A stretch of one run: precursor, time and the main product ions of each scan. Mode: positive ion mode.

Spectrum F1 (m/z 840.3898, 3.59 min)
m/z:86.094, y:0.06 / m/z:88.040, y:0.04 / m/z:129.105, y:0.08 / m/z:184.074, y:0.03 / m/z:185.037, y:0.03 / m/z:204.929, y:0.03 / m/z:221.101, y:0.03 / m/z:244.168, y:0.07 / m/z:255.150, y:0.03 / m/z:265.139, y:0.03 / m/z:413.203, y:0.03 / m/z:454.214, y:0.04 / m/z:808.034, y:0.03 / m/z:840.392, y:1.00

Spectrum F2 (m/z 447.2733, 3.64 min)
m/z:120.059, y:0.07 / m/z:145.025, y:0.09 / m/z:173.134, y:0.08 / m/z:175.089, y:0.08 / m/z:181.098, y:0.08 / m/z:186.999, y:0.07 / m/z:206.135, y:0.08 / m/z:207.052, y:0.07 / m/z:239.128, y:0.07 / m/z:241.128, y:0.07 / m/z:344.889, y:0.07 / m/z:431.224, y:0.08 / m/z:445.257, y:0.11 / m/z:447.272, y:1.00

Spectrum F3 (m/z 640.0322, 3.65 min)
m/z:129.102, y:0.18 / m/z:147.110, y:0.12 / m/z:162.079, y:0.14 / m/z:336.247, y:0.12 / m/z:423.154, y:0.12 / m/z:425.733, y:0.11 / m/z:475.180, y:0.11 / m/z:526.265, y:0.16 / m/z:553.251, y:0.15 / m/z:580.734, y:0.11 / m/z:600.685, y:0.15 / m/z:610.864, y:0.14 / m/z:636.530, y:0.16 / m/z:640.033, y:1.00

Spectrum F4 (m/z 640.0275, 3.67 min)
m/z:84.081, y:0.11 / m/z:86.097, y:0.15 / m/z:87.055, y:0.13 / m/z:224.067, y:0.11 / m/z:258.092, y:0.12 / m/z:324.176, y:0.11 / m/z:469.870, y:0.13 / m/z:486.040, y:0.11 / m/z:495.717, y:0.11 / m/z:502.220, y:0.13 / m/z:632.515, y:0.11 / m/z:635.568, y:0.14 / m/z:636.028, y:0.15 / m/z:640.029, y:1.00

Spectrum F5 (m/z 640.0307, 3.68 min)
m/z:86.095, y:0.12 / m/z:87.053, y:0.15 / m/z:109.028, y:0.11 / m/z:129.102, y:0.22 / m/z:165.028, y:0.11 / m/z:173.127, y:0.15 / m/z:220.027, y:0.11 / m/z:272.090, y:0.11 / m/z:337.074, y:0.13 / m/z:493.948, y:0.12 / m/z:526.262, y:0.12 / m/z:623.721, y:0.12 / m/z:636.184, y:0.12 / m/z:640.028, y:1.00

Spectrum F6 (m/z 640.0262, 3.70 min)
m/z:87.059, y:0.13 / m/z:88.041, y:0.25 / m/z:129.102, y:0.18 / m/z:169.097, y:0.10 / m/z:186.131, y:0.11 / m/z:215.180, y:0.10 / m/z:311.121, y:0.11 / m/z:396.183, y:0.13 / m/z:493.123, y:0.10 / m/z:601.246, y:0.10 / m/z:625.037, y:0.11 / m/z:629.333, y:0.16 / m/z:635.979, y:0.12 / m/z:640.035, y:1.00

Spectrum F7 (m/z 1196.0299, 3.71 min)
m/z:201.071, y:0.25 / m/z:216.101, y:0.25 / m/z:242.187, y:0.63 / m/z:263.139, y:0.26 / m/z:424.308, y:0.26 / m/z:613.271, y:0.45 / m/z:933.912, y:0.25 / m/z:1019.875, y:0.30 / m/z:1088.961, y:0.30 / m/z:1182.030, y:0.25 / m/z:1182.522, y:0.43 / m/z:1188.159, y:0.29 / m/z:1189.005, y:0.27 / m/z:1196.038, y:1.00

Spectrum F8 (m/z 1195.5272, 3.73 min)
m/z:242.188, y:0.17 / m/z:360.130, y:0.15 / m/z:456.171, y:0.22 / m/z:657.211, y:0.13 / m/z:740.652, y:0.13 / m/z:753.759, y:0.13 / m/z:874.014, y:0.12 / m/z:880.371, y:0.16 / m/z:1001.620, y:0.15 / m/z:1026.193, y:0.14 / m/z:1075.979, y:0.14 / m/z:1131.987, y:0.21 / m/z:1140.017, y:0.15 / m/z:1195.540, y:1.00

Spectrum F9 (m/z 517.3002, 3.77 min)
m/z:126.024, y:0.11 / m/z:133.105, y:0.10 / m/z:177.051, y:0.15 / m/z:227.139, y:0.15 / m/z:263.058, y:0.16 / m/z:311.203, y:0.10 / m/z:319.250, y:0.14 / m/z:337.251, y:0.21 / m/z:454.029, y:0.10 / m/z:462.268, y:1.00 / m/z:463.271, y:0.21 / m/z:464.274, y:0.20 / m/z:480.283, y:0.42 / m/z:499.302, y:0.32

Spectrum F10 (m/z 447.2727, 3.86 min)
m/z:97.079, y:0.05 / m/z:171.118, y:0.05 / m/z:202.991, y:0.06 / m/z:271.140, y:0.05 / m/z:277.095, y:0.05 / m/z:330.021, y:0.05 / m/z:353.245, y:0.07 / m/z:360.731, y:0.05 / m/z:383.103, y:0.06 / m/z:386.973, y:0.06 / m/z:411.728, y:0.08 / m/z:425.924, y:0.05 / m/z:445.289, y:0.11 / m/z:447.274, y:1.00

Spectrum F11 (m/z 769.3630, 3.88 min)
m/z:185.042, y:0.19 / m/z:199.153, y:0.11 / m/z:226.048, y:0.13 / m/z:361.071, y:0.32 / m/z:362.088, y:0.13 / m/z:383.091, y:0.12 / m/z:431.272, y:0.35 / m/z:432.280, y:0.20 / m/z:527.297, y:0.12 / m/z:593.327, y:0.39 / m/z:594.353, y:0.16 / m/z:634.763, y:0.12 / m/z:766.859, y:0.14 / m/z:769.356, y:1.00

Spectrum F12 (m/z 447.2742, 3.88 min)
m/z:145.101, y:0.74 / m/z:210.144, y:0.74 / m/z:251.860, y:0.72 / m/z:259.010, y:0.69 / m/z:261.026, y:0.79 / m/z:270.993, y:0.72 / m/z:272.128, y:0.72 / m/z:291.191, y:0.77 / m/z:292.956, y:0.97 / m/z:299.147, y:0.82 / m/z:307.164, y:1.00 / m/z:330.113, y:0.67 / m/z:340.172, y:0.74 / m/z:385.079, y:0.67

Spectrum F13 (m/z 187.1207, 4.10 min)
m/z:84.081, y:0.05 / m/z:97.991, y:0.05 / m/z:119.969, y:0.07 / m/z:126.053, y:0.06 / m/z:140.985, y:0.10 / m/z:145.103, y:0.07 / m/z:146.962, y:0.06 / m/z:146.991, y:0.06 / m/z:152.859, y:0.06 / m/z:163.003, y:0.09 / m/z:163.120, y:0.09 / m/z:165.033, y:0.05 / m/z:181.954, y:0.12 / m/z:187.121, y:1.00

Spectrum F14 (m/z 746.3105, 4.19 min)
m/z:249.096, y:0.11 / m/z:297.124, y:0.69 / m/z:299.137, y:0.23 / m/z:342.214, y:0.11 / m/z:394.163, y:0.10 / m/z:482.510, y:0.12 / m/z:483.065, y:0.12 / m/z:485.233, y:0.15 / m/z:583.258, y:1.00 / m/z:584.261, y:0.66 / m/z:585.253, y:0.13 / m/z:623.048, y:0.14 / m/z:638.025, y:0.11 / m/z:741.344, y:0.11

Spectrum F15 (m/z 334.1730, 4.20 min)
m/z:95.089, y:0.34 / m/z:126.057, y:0.35 / m/z:149.061, y:1.00 / m/z:150.065, y:0.32 / m/z:167.063, y:0.32 / m/z:189.014, y:0.33 / m/z:205.112, y:0.34 / m/z:236.144, y:0.30 / m/z:243.119, y:0.44 / m/z:258.124, y:0.30 / m/z:263.091, y:0.33 / m/z:283.163, y:0.31 / m/z:314.159, y:0.31 / m/z:319.004, y:0.30

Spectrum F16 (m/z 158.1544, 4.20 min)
m/z:74.930, y:0.15 / m/z:106.993, y:0.06 / m/z:116.973, y:0.06 / m/z:125.000, y:0.18 / m/z:135.942, y:0.06 / m/z:141.961, y:0.04 / m/z:158.152, y:1.00

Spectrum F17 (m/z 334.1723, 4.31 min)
m/z:118.932, y:0.38 / m/z:119.091, y:0.39 / m/z:149.058, y:0.70 / m/z:187.152, y:0.33 / m/z:190.978, y:0.37 / m/z:214.917, y:0.38 / m/z:227.177, y:0.64 / m/z:248.872, y:0.38 / m/z:272.127, y:0.54 / m/z:291.196, y:0.33 / m/z:306.978, y:0.39 / m/z:314.939, y:0.53 / m/z:325.172, y:1.00 / m/z:332.088, y:0.53

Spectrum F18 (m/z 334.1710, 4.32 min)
m/z:149.062, y:0.85 / m/z:169.093, y:0.55 / m/z:220.144, y:0.58 / m/z:246.157, y:0.53 / m/z:251.120, y:0.70 / m/z:255.160, y:0.79 / m/z:261.113, y:0.62 / m/z:270.093, y:1.00 / m/z:298.148, y:0.55 / m/z:305.667, y:0.55 / m/z:316.164, y:0.55 / m/z:317.173, y:0.58 / m/z:325.176, y:0.72 / m/z:334.166, y:0.89

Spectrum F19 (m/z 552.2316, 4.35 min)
m/z:135.120, y:0.10 / m/z:209.139, y:0.12 / m/z:346.184, y:0.10 / m/z:395.229, y:0.26 / m/z:413.240, y:0.74 / m/z:414.240, y:0.17 / m/z:431.247, y:0.46 / m/z:493.190, y:0.39 / m/z:494.190, y:0.14 / m/z:511.200, y:0.38 / m/z:512.212, y:0.21 / m/z:529.215, y:1.00 / m/z:530.218, y:0.38 / m/z:547.207, y:0.09

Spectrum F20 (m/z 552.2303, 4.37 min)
m/z:355.264, y:0.10 / m/z:395.226, y:0.08 / m/z:396.231, y:0.06 / m/z:413.237, y:0.37 / m/z:414.244, y:0.10 / m/z:431.244, y:0.19 / m/z:432.248, y:0.10 / m/z:449.261, y:0.08 / m/z:493.192, y:0.30 / m/z:494.196, y:0.07 / m/z:511.201, y:0.22 / m/z:529.214, y:1.00 / m/z:530.215, y:0.23 / m/z:531.227, y:0.14

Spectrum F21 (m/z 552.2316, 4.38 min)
m/z:395.227, y:0.16 / m/z:413.239, y:0.30 / m/z:414.237, y:0.09 / m/z:431.249, y:0.15 / m/z:432.255, y:0.07 / m/z:449.261, y:0.06 / m/z:493.196, y:0.16 / m/z:494.194, y:0.08 / m/z:511.205, y:0.39 / m/z:529.168, y:0.06 / m/z:529.214, y:1.00 / m/z:530.213, y:0.24 / m/z:531.237, y:0.07 / m/z:552.226, y:0.08

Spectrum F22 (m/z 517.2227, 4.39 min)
m/z:130.048, y:0.06 / m/z:140.068, y:0.08 / m/z:142.939, y:1.00 / m/z:147.046, y:0.06 / m/z:147.077, y:0.06 / m/z:149.132, y:0.07 / m/z:160.953, y:0.11 / m/z:162.113, y:0.06 / m/z:255.182, y:0.06 / m/z:301.219, y:0.06 / m/z:357.299, y:0.08 / m/z:410.949, y:0.07 / m/z:515.334, y:0.06 / m/z:517.227, y:0.58

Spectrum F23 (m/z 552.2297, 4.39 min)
m/z:395.225, y:0.16 / m/z:413.237, y:0.43 / m/z:414.240, y:0.12 / m/z:415.231, y:0.04 / m/z:431.247, y:0.16 / m/z:432.257, y:0.07 / m/z:449.260, y:0.09 / m/z:493.191, y:0.13 / m/z:511.201, y:0.21 / m/z:512.213, y:0.04 / m/z:529.216, y:1.00 / m/z:530.215, y:0.31 / m/z:531.209, y:0.08 / m/z:552.230, y:0.04

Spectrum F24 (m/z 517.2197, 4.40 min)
m/z:120.078, y:0.05 / m/z:142.938, y:1.00 / m/z:212.950, y:0.06 / m/z:281.097, y:0.05 / m/z:368.146, y:0.05 / m/z:369.241, y:0.07 / m/z:414.260, y:0.06 / m/z:423.520, y:0.06 / m/z:476.200, y:0.09 / m/z:482.128, y:0.06 / m/z:502.183, y:0.07 / m/z:502.306, y:0.10 / m/z:514.312, y:0.06 / m/z:517.221, y:0.56

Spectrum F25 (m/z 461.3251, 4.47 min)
m/z:115.042, y:0.09 / m/z:145.103, y:0.10 / m/z:147.117, y:0.12 / m/z:165.132, y:0.08 / m/z:186.115, y:0.10 / m/z:216.109, y:0.09 / m/z:287.921, y:0.10 / m/z:349.943, y:0.09 / m/z:377.097, y:0.10 / m/z:392.112, y:0.09 / m/z:392.217, y:0.08 / m/z:442.858, y:0.11 / m/z:450.744, y:0.08 / m/z:461.322, y:1.00

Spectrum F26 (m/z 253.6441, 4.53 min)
m/z:81.068, y:0.11 / m/z:128.058, y:0.11 / m/z:130.865, y:0.09 / m/z:141.026, y:0.08 / m/z:147.116, y:0.12 / m/z:153.063, y:0.10 / m/z:173.999, y:0.08 / m/z:183.130, y:0.14 / m/z:214.061, y:0.08 / m/z:224.127, y:0.49 / m/z:233.131, y:0.63 / m/z:239.256, y:0.09 / m/z:242.109, y:0.09 / m/z:242.136, y:1.00

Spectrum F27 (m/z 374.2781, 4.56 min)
m/z:145.101, y:0.05 / m/z:159.117, y:0.05 / m/z:185.133, y:0.04 / m/z:199.148, y:0.06 / m/z:213.164, y:0.05 / m/z:227.179, y:0.04 / m/z:239.180, y:0.08 / m/z:245.154, y:0.07 / m/z:254.204, y:0.05 / m/z:337.254, y:0.06 / m/z:355.265, y:1.00 / m/z:356.268, y:0.26 / m/z:357.271, y:0.03 / m/z:374.278, y:0.09

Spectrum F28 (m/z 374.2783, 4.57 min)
m/z:145.101, y:0.05 / m/z:159.117, y:0.04 / m/z:185.133, y:0.03 / m/z:199.148, y:0.05 / m/z:213.164, y:0.05 / m/z:227.143, y:0.04 / m/z:239.181, y:0.07 / m/z:245.154, y:0.08 / m/z:254.203, y:0.06 / m/z:337.254, y:0.06 / m/z:355.264, y:1.00 / m/z:356.267, y:0.25 / m/z:357.270, y:0.03 / m/z:374.278, y:0.08

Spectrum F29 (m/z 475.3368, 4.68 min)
m/z:84.962, y:0.11 / m/z:97.068, y:0.10 / m/z:185.132, y:0.09 / m/z:195.057, y:0.13 / m/z:230.877, y:0.11 / m/z:235.008, y:0.09 / m/z:263.962, y:0.12 / m/z:318.019, y:0.10 / m/z:392.745, y:0.13 / m/z:400.705, y:0.18 / m/z:412.015, y:0.14 / m/z:464.072, y:0.10 / m/z:473.280, y:0.10 / m/z:475.339, y:1.00

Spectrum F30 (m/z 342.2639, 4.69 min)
m/z:85.028, y:0.40 / m/z:121.104, y:0.09 / m/z:145.045, y:0.07 / m/z:163.076, y:0.24 / m/z:181.157, y:0.14 / m/z:229.991, y:0.07 / m/z:240.229, y:0.33 / m/z:241.203, y:0.07 / m/z:241.232, y:0.10 / m/z:264.941, y:0.07 / m/z:269.711, y:0.07 / m/z:314.982, y:0.12 / m/z:317.655, y:0.08 / m/z:342.267, y:1.00

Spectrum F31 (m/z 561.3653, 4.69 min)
m/z:165.800, y:0.08 / m/z:211.100, y:0.10 / m/z:218.083, y:0.11 / m/z:308.835, y:0.08 / m/z:346.943, y:0.09 / m/z:363.134, y:0.10 / m/z:367.341, y:0.11 / m/z:375.190, y:0.09 / m/z:417.178, y:0.07 / m/z:426.132, y:0.11 / m/z:465.265, y:0.09 / m/z:529.686, y:0.08 / m/z:543.132, y:0.11 / m/z:561.361, y:1.00

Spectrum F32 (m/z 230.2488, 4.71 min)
m/z:81.036, y:0.06 / m/z:85.950, y:0.07 / m/z:118.980, y:0.05 / m/z:149.049, y:0.09 / m/z:149.072, y:0.08 / m/z:166.958, y:0.10 / m/z:176.991, y:0.08 / m/z:190.944, y:0.06 / m/z:207.203, y:0.08 / m/z:209.037, y:0.05 / m/z:212.236, y:0.09 / m/z:221.046, y:0.13 / m/z:230.246, y:1.00

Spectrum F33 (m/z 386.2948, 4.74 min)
m/z:84.964, y:0.09 / m/z:85.029, y:0.13 / m/z:95.086, y:0.09 / m/z:109.100, y:0.10 / m/z:116.004, y:0.08 / m/z:159.122, y:0.13 / m/z:163.145, y:0.08 / m/z:173.129, y:0.08 / m/z:274.979, y:0.09 / m/z:279.132, y:0.10 / m/z:299.140, y:0.08 / m/z:373.150, y:0.08 / m/z:384.280, y:0.07 / m/z:386.292, y:1.00

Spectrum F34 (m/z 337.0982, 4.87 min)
m/z:116.008, y:0.79 / m/z:191.046, y:0.62 / m/z:209.156, y:0.79 / m/z:231.001, y:0.71 / m/z:249.929, y:0.98 / m/z:251.058, y:0.67 / m/z:271.017, y:0.67 / m/z:296.147, y:0.79 / m/z:297.186, y:0.64 / m/z:304.123, y:0.76 / m/z:316.082, y:0.86 / m/z:320.161, y:0.71 / m/z:329.871, y:0.71 / m/z:335.210, y:1.00

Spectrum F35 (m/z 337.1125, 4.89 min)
m/z:83.083, y:0.54 / m/z:125.023, y:0.54 / m/z:133.101, y:0.60 / m/z:169.130, y:0.65 / m/z:198.982, y:0.63 / m/z:223.050, y:0.54 / m/z:235.102, y:0.56 / m/z:301.087, y:0.65 / m/z:304.129, y:0.71 / m/z:309.676, y:0.90 / m/z:313.115, y:0.63 / m/z:314.151, y:0.54 / m/z:317.169, y:1.00 / m/z:331.257, y:0.58

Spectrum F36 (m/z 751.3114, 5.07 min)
m/z:161.005, y:0.05 / m/z:186.990, y:0.05 / m/z:212.962, y:0.05 / m/z:256.166, y:0.05 / m/z:299.145, y:0.13 / m/z:350.156, y:0.05 / m/z:355.091, y:0.04 / m/z:437.196, y:1.00 / m/z:438.202, y:0.18 / m/z:463.198, y:0.05 / m/z:493.051, y:0.04 / m/z:520.050, y:0.05 / m/z:681.081, y:0.04 / m/z:741.019, y:0.04

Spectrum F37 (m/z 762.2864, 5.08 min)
m/z:211.124, y:0.05 / m/z:212.126, y:0.04 / m/z:225.105, y:0.05 / m/z:241.131, y:0.29 / m/z:272.152, y:0.07 / m/z:299.087, y:0.04 / m/z:299.140, y:1.00 / m/z:300.141, y:0.13 / m/z:371.185, y:0.05 / m/z:457.163, y:0.05 / m/z:475.176, y:0.93 / m/z:476.174, y:0.20 / m/z:477.170, y:0.05 / m/z:740.060, y:0.05

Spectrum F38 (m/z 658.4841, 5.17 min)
m/z:115.084, y:0.14 / m/z:117.092, y:1.00 / m/z:135.099, y:0.19 / m/z:175.134, y:0.85 / m/z:213.091, y:0.11 / m/z:233.174, y:0.22 / m/z:234.173, y:0.15 / m/z:291.221, y:0.23 / m/z:357.185, y:0.11 / m/z:357.300, y:0.11 / m/z:381.047, y:0.11 / m/z:401.262, y:0.11 / m/z:519.255, y:0.11 / m/z:550.088, y:0.17

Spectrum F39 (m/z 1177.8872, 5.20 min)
m/z:195.139, y:0.02 / m/z:339.267, y:0.04 / m/z:357.280, y:1.00 / m/z:358.284, y:0.29 / m/z:359.285, y:0.02 / m/z:375.290, y:0.10 / m/z:376.292, y:0.03 / m/z:785.593, y:0.36 / m/z:786.598, y:0.19 / m/z:787.601, y:0.05

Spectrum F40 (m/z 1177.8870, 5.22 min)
m/z:202.067, y:0.03 / m/z:215.179, y:0.03 / m/z:357.279, y:1.00 / m/z:358.284, y:0.14 / m/z:375.285, y:0.08 / m/z:376.294, y:0.04 / m/z:377.328, y:0.02 / m/z:431.245, y:0.03 / m/z:773.117, y:0.03 / m/z:784.272, y:0.03 / m/z:785.453, y:0.02 / m/z:785.592, y:0.18 / m/z:786.605, y:0.11 / m/z:1157.374, y:0.02

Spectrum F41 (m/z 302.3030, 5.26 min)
m/z:99.117, y:0.05 / m/z:136.933, y:0.04 / m/z:162.097, y:0.07 / m/z:176.894, y:0.04 / m/z:180.098, y:0.05 / m/z:233.989, y:0.06 / m/z:238.918, y:0.05 / m/z:246.109, y:0.07 / m/z:266.263, y:0.08 / m/z:275.910, y:0.05 / m/z:278.988, y:0.04 / m/z:284.297, y:0.17 / m/z:300.301, y:0.09 / m/z:302.306, y:1.00

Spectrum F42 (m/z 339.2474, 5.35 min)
m/z:85.028, y:0.06 / m/z:94.949, y:0.07 / m/z:133.064, y:0.09 / m/z:148.909, y:0.06 / m/z:236.010, y:0.07 / m/z:256.153, y:0.09 / m/z:265.141, y:0.06 / m/z:275.108, y:0.06 / m/z:279.192, y:0.06 / m/z:283.176, y:0.06 / m/z:290.068, y:0.06 / m/z:322.761, y:0.09 / m/z:337.107, y:1.00 / m/z:339.247, y:0.50

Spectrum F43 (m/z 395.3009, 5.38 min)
m/z:85.025, y:0.73 / m/z:103.033, y:0.27 / m/z:117.066, y:0.58 / m/z:145.105, y:0.53 / m/z:177.090, y:0.28 / m/z:186.988, y:0.29 / m/z:189.023, y:0.44 / m/z:191.176, y:0.29 / m/z:321.329, y:0.28 / m/z:333.205, y:0.28 / m/z:355.068, y:0.37 / m/z:393.135, y:0.28 / m/z:393.282, y:0.32 / m/z:395.300, y:1.00

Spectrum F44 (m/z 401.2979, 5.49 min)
m/z:101.061, y:0.12 / m/z:133.061, y:1.00 / m/z:149.058, y:0.17 / m/z:213.166, y:0.13 / m/z:257.127, y:0.14 / m/z:268.231, y:0.17 / m/z:289.249, y:0.12 / m/z:326.857, y:0.12 / m/z:365.331, y:0.17 / m/z:377.008, y:0.16 / m/z:382.258, y:0.13 / m/z:383.300, y:0.44 / m/z:399.082, y:0.19 / m/z:399.313, y:0.22

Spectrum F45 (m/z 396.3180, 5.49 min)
m/z:85.027, y:1.00 / m/z:99.980, y:0.32 / m/z:113.095, y:0.23 / m/z:123.113, y:0.24 / m/z:220.028, y:0.27 / m/z:231.173, y:0.23 / m/z:287.193, y:0.28 / m/z:332.951, y:0.24 / m/z:333.057, y:0.24 / m/z:334.915, y:0.24 / m/z:353.027, y:0.24 / m/z:354.235, y:0.24 / m/z:394.292, y:0.29 / m/z:394.309, y:0.38

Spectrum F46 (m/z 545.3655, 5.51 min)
m/z:100.945, y:0.08 / m/z:127.054, y:0.10 / m/z:131.093, y:0.13 / m/z:151.077, y:0.11 / m/z:223.084, y:0.12 / m/z:365.028, y:0.08 / m/z:438.026, y:0.10 / m/z:447.011, y:0.09 / m/z:451.012, y:0.06 / m/z:473.897, y:0.08 / m/z:516.040, y:0.06 / m/z:533.248, y:0.08 / m/z:542.236, y:0.07 / m/z:545.368, y:1.00

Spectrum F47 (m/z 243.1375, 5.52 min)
m/z:91.053, y:0.11 / m/z:126.025, y:0.11 / m/z:136.006, y:0.05 / m/z:150.972, y:0.07 / m/z:160.963, y:0.08 / m/z:162.094, y:0.07 / m/z:167.104, y:0.08 / m/z:170.955, y:0.06 / m/z:179.142, y:0.08 / m/z:183.111, y:0.10 / m/z:202.012, y:0.06 / m/z:235.090, y:0.06 / m/z:243.137, y:1.00

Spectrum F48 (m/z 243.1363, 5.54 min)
m/z:88.041, y:0.08 / m/z:134.017, y:0.08 / m/z:138.988, y:0.07 / m/z:157.111, y:0.09 / m/z:165.085, y:0.07 / m/z:180.038, y:0.06 / m/z:187.966, y:0.07 / m/z:189.113, y:0.08 / m/z:216.967, y:0.06 / m/z:218.986, y:0.09 / m/z:223.122, y:0.07 / m/z:233.105, y:0.07 / m/z:238.954, y:0.08 / m/z:243.137, y:1.00

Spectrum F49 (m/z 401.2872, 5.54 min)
m/z:103.004, y:0.05 / m/z:133.062, y:0.20 / m/z:133.089, y:0.06 / m/z:145.047, y:0.06 / m/z:154.947, y:0.05 / m/z:161.019, y:0.05 / m/z:231.177, y:0.06 / m/z:232.968, y:0.07 / m/z:255.191, y:0.06 / m/z:307.220, y:0.05 / m/z:346.002, y:0.05 / m/z:367.005, y:0.05 / m/z:383.299, y:0.05 / m/z:401.289, y:1.00

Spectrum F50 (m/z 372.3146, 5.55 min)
m/z:85.027, y:0.34 / m/z:106.053, y:0.07 / m/z:109.096, y:0.12 / m/z:126.058, y:0.09 / m/z:237.231, y:0.07 / m/z:310.190, y:0.10 / m/z:336.107, y:0.08 / m/z:349.025, y:0.07 / m/z:351.159, y:0.11 / m/z:353.029, y:0.10 / m/z:355.266, y:0.15 / m/z:370.203, y:0.07 / m/z:370.295, y:0.52 / m/z:372.310, y:1.00

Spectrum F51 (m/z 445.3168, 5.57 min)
m/z:136.120, y:0.08 / m/z:163.075, y:0.09 / m/z:242.950, y:0.08 / m/z:254.939, y:0.09 / m/z:262.957, y:0.07 / m/z:320.201, y:0.07 / m/z:330.382, y:0.10 / m/z:334.160, y:0.11 / m/z:353.157, y:0.08 / m/z:405.004, y:0.07 / m/z:428.327, y:0.07 / m/z:430.052, y:0.10 / m/z:443.332, y:0.07 / m/z:445.314, y:1.00

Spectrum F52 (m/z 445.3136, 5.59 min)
m/z:264.975, y:0.07 / m/z:276.900, y:0.08 / m/z:283.968, y:0.08 / m/z:301.033, y:0.07 / m/z:336.864, y:0.08 / m/z:349.251, y:0.09 / m/z:355.224, y:0.09 / m/z:359.205, y:0.07 / m/z:395.005, y:0.07 / m/z:398.274, y:0.07 / m/z:413.243, y:0.11 / m/z:429.353, y:0.07 / m/z:433.215, y:0.08 / m/z:445.317, y:1.00

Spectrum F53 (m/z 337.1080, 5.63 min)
m/z:86.104, y:0.04 / m/z:136.054, y:0.05 / m/z:154.941, y:0.03 / m/z:223.973, y:0.03 / m/z:230.012, y:0.03 / m/z:243.090, y:0.03 / m/z:251.957, y:0.04 / m/z:261.102, y:0.06 / m/z:301.960, y:0.03 / m/z:317.182, y:0.03 / m/z:328.651, y:0.05 / m/z:329.175, y:0.06 / m/z:335.190, y:0.06 / m/z:337.107, y:1.00

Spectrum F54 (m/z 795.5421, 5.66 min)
m/z:142.943, y:0.02 / m/z:143.001, y:0.03 / m/z:184.075, y:0.02 / m/z:189.004, y:0.02 / m/z:211.929, y:0.02 / m/z:313.284, y:0.03 / m/z:329.192, y:0.02 / m/z:364.372, y:0.02 / m/z:443.247, y:0.03 / m/z:522.042, y:0.03 / m/z:641.228, y:0.02 / m/z:672.777, y:0.03 / m/z:682.671, y:0.04 / m/z:795.550, y:1.00

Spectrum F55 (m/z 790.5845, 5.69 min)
m/z:101.094, y:0.18 / m/z:117.098, y:0.18 / m/z:267.311, y:0.17 / m/z:339.284, y:0.21 / m/z:377.985, y:0.22 / m/z:455.002, y:0.22 / m/z:480.264, y:0.21 / m/z:537.009, y:0.20 / m/z:556.208, y:0.16 / m/z:559.309, y:0.17 / m/z:623.084, y:0.18 / m/z:650.096, y:0.17 / m/z:708.101, y:0.18 / m/z:790.594, y:1.00

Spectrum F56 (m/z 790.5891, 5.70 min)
m/z:117.087, y:0.30 / m/z:184.075, y:0.46 / m/z:185.077, y:0.48 / m/z:212.097, y:0.32 / m/z:251.155, y:0.33 / m/z:294.888, y:0.63 / m/z:458.504, y:0.38 / m/z:545.040, y:0.31 / m/z:699.661, y:0.31 / m/z:704.104, y:0.32 / m/z:707.047, y:0.31 / m/z:773.549, y:0.56 / m/z:787.509, y:0.39 / m/z:790.586, y:1.00

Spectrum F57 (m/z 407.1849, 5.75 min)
m/z:133.062, y:0.05 / m/z:168.909, y:0.06 / m/z:227.043, y:0.05 / m/z:256.968, y:0.06 / m/z:308.971, y:0.06 / m/z:311.123, y:0.04 / m/z:339.954, y:0.05 / m/z:355.073, y:0.08 / m/z:361.015, y:0.11 / m/z:382.786, y:0.05 / m/z:385.779, y:0.05 / m/z:387.180, y:0.04 / m/z:405.050, y:0.10 / m/z:407.187, y:1.00

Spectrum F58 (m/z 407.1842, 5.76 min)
m/z:105.068, y:0.07 / m/z:207.006, y:0.08 / m/z:207.144, y:0.06 / m/z:219.014, y:0.06 / m/z:235.170, y:0.06 / m/z:272.913, y:0.07 / m/z:273.108, y:0.06 / m/z:279.055, y:0.07 / m/z:279.193, y:0.06 / m/z:289.904, y:0.06 / m/z:326.181, y:0.08 / m/z:344.915, y:0.08 / m/z:383.916, y:0.07 / m/z:407.185, y:1.00

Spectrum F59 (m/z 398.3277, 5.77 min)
m/z:85.029, y:0.27 / m/z:89.041, y:0.06 / m/z:120.014, y:0.06 / m/z:216.044, y:0.07 / m/z:247.173, y:0.07 / m/z:250.118, y:0.07 / m/z:286.700, y:0.07 / m/z:299.201, y:0.08 / m/z:321.198, y:0.06 / m/z:338.034, y:0.07 / m/z:339.257, y:0.10 / m/z:379.325, y:0.06 / m/z:396.306, y:0.16 / m/z:398.330, y:1.00

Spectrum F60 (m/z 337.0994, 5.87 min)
m/z:85.066, y:0.97 / m/z:86.096, y:0.59 / m/z:145.097, y:0.65 / m/z:146.108, y:0.81 / m/z:174.025, y:0.70 / m/z:186.088, y:1.00 / m/z:193.928, y:0.84 / m/z:207.054, y:0.81 / m/z:211.011, y:0.65 / m/z:218.941, y:0.62 / m/z:228.984, y:0.57 / m/z:230.101, y:0.62 / m/z:319.298, y:0.86 / m/z:320.663, y:0.73

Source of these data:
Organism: Homo sapiens
Mass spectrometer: impact
Material: feces
Method: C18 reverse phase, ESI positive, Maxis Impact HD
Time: day 0
Clinical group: healthy
Extract: ethanol-water (9:1)
Project: Malawi Legume Study
